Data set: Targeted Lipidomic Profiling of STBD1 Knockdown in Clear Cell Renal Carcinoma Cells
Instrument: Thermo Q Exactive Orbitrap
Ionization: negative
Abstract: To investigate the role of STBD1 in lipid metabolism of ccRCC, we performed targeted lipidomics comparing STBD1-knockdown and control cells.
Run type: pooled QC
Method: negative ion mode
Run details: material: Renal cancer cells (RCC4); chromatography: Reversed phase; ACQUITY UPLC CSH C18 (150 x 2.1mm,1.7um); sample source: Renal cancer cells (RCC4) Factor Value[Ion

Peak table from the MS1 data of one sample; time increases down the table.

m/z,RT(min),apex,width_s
640.841,14.36,3.3e4,64
634.890,14.36,2.0e4,26
517.843,14.36,1.5e4,58
740.848,14.36,1.4e4,35
578.870,14.39,1.2e5,176
785.540,14.39,8.4e4,6
714.845,14.39,6.0e4,159
786.675,14.39,4.1e4,6
796.704,14.39,3.8e4,6
704.816,14.39,3.4e4,84
566.903,14.39,2.9e4,28
778.559,14.39,2.7e4,6
850.821,14.39,2.5e4,39
711.838,14.39,2.5e4,10
840.791,14.39,2.0e4,59
663.847,14.39,1.8e4,102
698.800,14.39,1.6e4,36
1077.799,14.39,1.6e4,6
762.774,14.39,1.5e4,82
590.825,14.39,1.5e4,15
583.886,14.39,1.4e4,23
798.809,14.39,1.4e4,31
1008.809,14.41,1.6e5,8
766.694,14.41,1.2e5,8
998.781,14.41,8.4e4,7
756.666,14.41,8.4e4,8
650.647,14.41,6.5e4,8
980.770,14.41,5.6e4,8
605.889,14.41,3.0e4,86
648.855,14.41,2.9e4,146
715.454,14.41,2.1e4,158
300.903,14.41,2.0e4,92
918.808,14.41,1.8e4,25
285.909,14.41,1.5e4,40
643.851,14.41,1.4e4,36
757.669,14.44,7.4e4,10
783.685,14.44,4.0e4,8
880.673,14.44,3.1e4,8
696.785,14.44,1.7e4,97
740.679,14.47,1.2e5,8
730.650,14.47,9.8e4,11
732.647,14.47,3.9e4,7
1006.786,14.49,1.7e4,22
1012.774,14.49,1.7e4,7
725.643,14.52,1.3e5,8
822.630,14.52,8.4e4,7
742.573,14.52,5.7e4,8
842.666,14.52,4.0e4,10
728.634,14.55,1.4e5,8
738.663,14.55,1.3e5,8
770.689,14.55,7.6e4,7
760.660,14.55,7.6e4,8
755.654,14.55,3.5e4,7
851.790,14.55,3.4e4,46
692.658,14.55,2.6e4,7
772.584,14.55,1.8e4,7
825.766,14.58,3.2e4,113
267.848,14.58,1.4e4,45
562.824,14.60,1.6e4,89
867.716,14.60,1.6e4,71
624.866,14.60,1.4e4,81
370.887,14.63,1.7e4,97
365.888,14.63,1.6e4,46
669.621,14.66,7.7e4,7
1013.779,14.69,2.9e4,13
1039.796,14.72,4.8e4,13
984.810,14.72,4.6e4,7
1014.786,14.72,3.3e4,13
970.749,14.74,2.7e4,21
1395.934,14.74,1.5e4,21
1010.824,14.77,4.0e4,7
988.774,14.77,3.2e4,10
464.879,14.77,1.4e4,55
710.668,14.80,1.3e5,8
700.639,14.80,1.1e5,7
799.754,14.80,9.0e4,7
789.724,14.80,6.3e4,7
918.717,14.80,5.1e4,18
800.692,14.80,4.7e4,7
810.721,14.80,3.6e4,7
780.710,14.83,6.0e4,7
770.681,14.83,4.5e4,7
727.658,14.83,4.3e4,7
938.759,14.83,2.9e4,7
944.733,14.85,1.3e5,15
670.629,14.85,9.3e4,7
680.657,14.85,8.7e4,7
744.666,14.85,7.0e4,8
754.694,14.85,6.8e4,8
771.685,14.85,4.4e4,8
672.626,14.85,2.8e4,7
746.663,14.85,2.2e4,7
1012.722,14.88,2.7e4,18
1060.644,14.88,2.0e4,8
836.645,14.91,1.9e5,7
774.676,14.91,1.7e5,7
784.705,14.91,1.6e5,7
758.587,14.91,1.3e5,5
756.588,14.91,1.2e5,8
924.668,14.91,7.2e4,8
